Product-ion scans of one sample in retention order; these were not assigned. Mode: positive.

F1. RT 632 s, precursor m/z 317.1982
WEAK: 211.149	171.118	263.180. STRONG: 157.102	223.149	119.086	145.101	187.149	225.162	169.101.

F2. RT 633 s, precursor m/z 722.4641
WEAK: 318.215	281.190	300.203	336.226	371.262	187.147. STRONG: 299.200	317.211	370.258	335.222.

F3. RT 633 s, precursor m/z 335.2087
WEAK: 281.188. STRONG: 157.102	223.149	119.086	225.163	145.102	169.101	187.149	211.149	139.076.

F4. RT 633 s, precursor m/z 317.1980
WEAK: 211.147	171.117	185.132. STRONG: 157.102	223.148	119.086	187.149	145.102	225.162	169.101.

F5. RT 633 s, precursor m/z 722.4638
WEAK: 300.203	318.216	281.190	371.264	336.227	157.103. STRONG: 299.200	317.212	335.221	370.259.

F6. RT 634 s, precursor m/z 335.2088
STRONG: 157.101	223.150	119.086	145.102	187.147	225.164	139.077	211.147	281.189	171.116.

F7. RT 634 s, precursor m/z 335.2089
STRONG: 157.102	223.149	119.086	225.163	145.102	169.101	187.148	139.077	211.148	183.116.

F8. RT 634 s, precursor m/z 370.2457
WEAK: 263.178	187.149	119.085	276.168	321.171. STRONG: 275.165	157.101	223.150	281.189	299.200.

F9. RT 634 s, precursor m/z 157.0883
WEAK: 143.081	115.055	129.071	105.068	128.059	117.070	91.063	116.061. STRONG: 142.079	141.070.

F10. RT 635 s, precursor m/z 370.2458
WEAK: 119.086	263.182	321.170	225.165. STRONG: 275.165	157.101	223.148	281.188	299.198	187.149.

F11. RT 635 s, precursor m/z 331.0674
STRONG: 157.102	316.056	299.057	119.088	223.148	199.112	313.175	225.161	145.099	239.141.

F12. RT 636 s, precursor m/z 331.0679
STRONG: 199.113	316.059	313.176	299.054	227.142	157.101	237.128	225.127	239.142	185.094.

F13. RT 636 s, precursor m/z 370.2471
STRONG: 275.165	223.147	157.101	281.189	299.201	119.085	263.181	187.150	225.161	209.130.

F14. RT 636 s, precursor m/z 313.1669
STRONG: 239.144	225.126	185.095	199.112	237.128	253.123	95.087	227.141	173.096	211.110.

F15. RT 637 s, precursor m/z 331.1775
STRONG: 199.112	313.180	239.142	237.124	227.141	253.122	225.131	185.096	157.102	255.138.

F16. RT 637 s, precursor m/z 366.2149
WEAK: 239.147	267.175	225.129	285.185	227.142. STRONG: 313.180	295.169	199.111	314.183	237.127.

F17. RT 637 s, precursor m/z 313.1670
WEAK: 227.141	255.137. STRONG: 239.143	237.126	253.123	199.112	185.097	225.127	95.085	223.110.

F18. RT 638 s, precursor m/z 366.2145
WEAK: 239.146	237.129	267.172	255.138	225.123	253.123. STRONG: 313.179	199.111	314.185	295.169.

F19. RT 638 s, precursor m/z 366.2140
WEAK: 239.144	314.184	237.127	267.173	253.123	225.128	277.159. STRONG: 313.179	199.113	295.168.

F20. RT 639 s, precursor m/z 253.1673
STRONG: 119.086	107.087	133.101	235.169	93.071	95.086	121.100	109.064	109.100	81.070.

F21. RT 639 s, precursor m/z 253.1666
STRONG: 133.102	95.085	119.087	109.101	107.087	109.065	105.069	189.163	93.070	69.069.

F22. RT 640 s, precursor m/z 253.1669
STRONG: 119.086	133.100	107.086	95.085	189.164	121.101	109.100	109.064	69.071	81.070.

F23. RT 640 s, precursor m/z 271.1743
STRONG: 189.163	133.101	119.087	107.086	147.116	121.102	175.147	95.085	105.069	135.118.

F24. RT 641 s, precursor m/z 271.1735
STRONG: 189.166	133.101	119.085	147.117	107.086	175.149	121.101	93.070	95.087	173.133.

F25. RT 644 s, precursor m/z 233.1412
WEAK: 67.055	159.113	81.070	105.071	137.096	161.097. STRONG: 95.085	107.087	93.071	123.081.

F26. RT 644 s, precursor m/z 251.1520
WEAK: 81.069	133.104	67.054	119.085	135.081	105.070	91.053. STRONG: 95.086	107.085	93.069.

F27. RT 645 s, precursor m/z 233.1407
WEAK: 67.055	81.069	133.101	119.087	105.071	93.070	107.084	145.098	91.053. STRONG: 95.086.

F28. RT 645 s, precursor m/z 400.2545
WEAK: 255.174	227.183	316.197	139.076	129.055. STRONG: 287.200	315.195	297.184	333.204	273.186.

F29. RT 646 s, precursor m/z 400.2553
WEAK: 255.176	316.202	129.057. STRONG: 287.202	315.194	333.205	273.184	269.190	297.188	288.202.

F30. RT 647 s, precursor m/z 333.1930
WEAK: 69.033	111.081	288.206	199.149	175.112	139.078	269.188	135.081	159.119. STRONG: 287.202.

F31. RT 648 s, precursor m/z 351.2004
WEAK: 201.127	288.202	145.100	199.158	239.138	109.100	139.076	111.084	217.161. STRONG: 287.201.

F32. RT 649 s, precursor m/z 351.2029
WEAK: 288.203	217.152	201.129	269.189	139.077	111.083	297.178	177.129	201.176. STRONG: 287.201.

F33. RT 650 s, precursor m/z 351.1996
WEAK: 139.075	201.128	269.191	69.034	288.204	111.080	145.103	315.191	159.119. STRONG: 287.200.

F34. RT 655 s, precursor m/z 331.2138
STRONG: 157.103	223.148	187.150	119.086	145.102	225.163	211.146	281.191	263.180	169.100.

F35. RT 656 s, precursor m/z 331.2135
STRONG: 157.101	223.148	187.148	119.086	145.100	225.163	211.149	281.190	209.133	263.180.

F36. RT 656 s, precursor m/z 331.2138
WEAK: 211.149	183.117	169.101. STRONG: 157.101	223.148	187.148	145.102	225.164	119.086	263.180.

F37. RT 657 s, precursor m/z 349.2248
WEAK: 145.103	211.150	197.131. STRONG: 157.101	223.148	281.189	225.164	119.086	263.178	169.101.

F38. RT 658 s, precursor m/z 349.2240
WEAK: 171.118	209.132	169.102	197.132. STRONG: 157.101	223.148	225.163	281.191	119.085	263.179.

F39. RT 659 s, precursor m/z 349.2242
WEAK: 211.147	119.085	145.103. STRONG: 157.101	223.148	281.191	263.181	187.148	225.164	209.134.

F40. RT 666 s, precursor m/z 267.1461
WEAK: 249.146	208.141	194.126	105.068	139.076	121.104	135.084. STRONG: 207.137	193.123	221.153.

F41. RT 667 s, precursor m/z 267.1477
WEAK: 208.140	107.086	99.046	121.102	135.115	165.088. STRONG: 207.138	193.121	221.156	249.149.

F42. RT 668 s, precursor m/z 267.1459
WEAK: 95.087	194.124	119.086	222.158	99.047	133.104. STRONG: 207.138	193.124	221.157	249.146.

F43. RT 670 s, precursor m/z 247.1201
STRONG: 217.085	201.127	159.117	229.125	232.112	187.111	145.101	157.099	119.084	143.084.

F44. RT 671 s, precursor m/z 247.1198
WEAK: 119.084. STRONG: 217.086	201.128	159.117	229.121	232.111	187.112	145.102	157.099	173.133.

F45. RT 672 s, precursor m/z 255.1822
STRONG: 145.100	159.118	107.086	121.102	109.102	135.117	93.069	95.085	201.163	161.131.

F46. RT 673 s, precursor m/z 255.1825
STRONG: 107.086	135.117	159.116	93.070	119.086	95.087	145.102	121.102	109.102	201.165.

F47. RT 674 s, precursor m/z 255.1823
STRONG: 159.118	107.086	145.101	135.117	95.086	121.102	109.101	93.071	119.086	161.132.

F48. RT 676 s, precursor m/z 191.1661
WEAK: 121.102	135.118	67.057	105.069. STRONG: 107.085	93.070	109.102	91.057	95.086	79.054.

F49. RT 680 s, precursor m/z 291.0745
WEAK: 218.087	245.081	230.055	175.077	273.075	185.063	174.067	246.082. STRONG: 217.087	135.044.

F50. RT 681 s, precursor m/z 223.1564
STRONG: 71.050	109.101	147.117	107.086	97.066	119.086	153.133	121.100	105.070	145.101.

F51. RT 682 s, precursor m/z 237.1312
STRONG: 107.085	93.071	119.085	121.100	95.087	133.100	177.126	145.100	135.119	111.082.

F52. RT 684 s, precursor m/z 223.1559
STRONG: 71.049	107.085	95.085	97.065	81.069	147.118	105.071	109.100	93.070	119.086.

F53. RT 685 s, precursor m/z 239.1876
STRONG: 95.086	107.086	81.070	109.101	121.101	93.071	105.069	147.117	111.081	119.086.

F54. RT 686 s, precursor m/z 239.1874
STRONG: 95.086	107.086	81.070	109.102	111.081	93.071	121.101	147.117	105.072	119.084.

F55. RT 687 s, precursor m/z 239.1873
STRONG: 95.086	109.100	81.070	107.086	121.101	93.070	111.081	147.117	105.070	119.085.

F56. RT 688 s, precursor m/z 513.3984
WEAK: 222.191	177.164	204.182	240.204	219.171	237.181	109.101. STRONG: 221.189	239.202	203.179.

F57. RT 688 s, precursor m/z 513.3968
WEAK: 222.196	240.204	177.163	147.122	204.180	109.102	107.087. STRONG: 221.189	239.200	203.180.

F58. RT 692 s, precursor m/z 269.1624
STRONG: 149.131	107.085	123.082	191.143	93.071	95.086	135.080	173.130	121.100	147.119.

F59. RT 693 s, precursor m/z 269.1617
STRONG: 191.143	107.086	149.133	93.070	123.081	95.085	81.069	135.082	121.103	177.089.

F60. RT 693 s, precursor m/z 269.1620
STRONG: 149.133	191.142	93.070	95.085	123.081	107.087	135.080	209.154	177.091	121.102.

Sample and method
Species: Eremophila spectabilis
Acquired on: micrOTOF-Q II
Study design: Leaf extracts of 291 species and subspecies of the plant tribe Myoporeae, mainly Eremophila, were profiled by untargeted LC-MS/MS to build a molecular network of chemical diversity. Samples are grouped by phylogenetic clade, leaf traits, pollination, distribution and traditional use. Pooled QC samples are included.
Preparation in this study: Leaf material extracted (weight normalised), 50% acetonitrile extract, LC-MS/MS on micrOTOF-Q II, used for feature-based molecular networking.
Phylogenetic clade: h12
Setting: eremean
Material: leaf extract
Data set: Plant tribe Myoporeae: 291 species and subspecies
Keywords: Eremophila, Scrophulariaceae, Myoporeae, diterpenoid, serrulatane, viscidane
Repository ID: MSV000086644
